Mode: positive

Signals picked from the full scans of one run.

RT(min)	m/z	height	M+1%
1.24	149.932	4.1e1	-
1.24	380.835	3.3e1	-
1.24	363.967	3.0e1	-
1.24	137.964	2.7e1	-
1.24	334.960	2.5e1	-
1.25	271.968	8.8e1	-
1.25	273.976	8.7e1	-
1.26	182.961	7.9e1	-
1.26	281.048	6.1e1	-
1.26	172.977	3.6e1	-
1.27	256.075	3.0e1	-
1.27	126.968	2.6e1	-
1.27	124.036	2.6e1	-
1.28	114.956	9.2e1	-
1.28	223.062	4.5e1	-
1.28	100.961	2.5e1	-
1.28	142.957	2.5e1	-
1.29	336.964	4.4e1	-
1.30	348.066	9.8e1	-
1.30	396.990	9.1e1	-
1.30	344.075	8.5e1	-
1.30	243.969	7.6e1	-
1.30	171.989	5.6e1	-
1.30	340.991	4.2e1	-
1.30	341.816	2.4e1	-
1.30	379.834	2.3e1	-
1.31	124.038	1.0e2	-
1.31	130.085	7.2e1	-
1.31	382.038	3.1e1	-
1.31	145.047	2.6e1	-
1.31	385.828	2.6e1	-
1.32	261.054	3.4e1	-
1.32	203.967	2.9e1	-
1.32	343.808	2.4e1	-
1.33	297.078	9.2e1	-
1.33	139.985	8.0e1	-
1.33	229.968	3.1e1	-
1.34	385.836	2.7e1	-
1.34	189.036	2.4e1	-
1.35	147.941	6.8e1	-
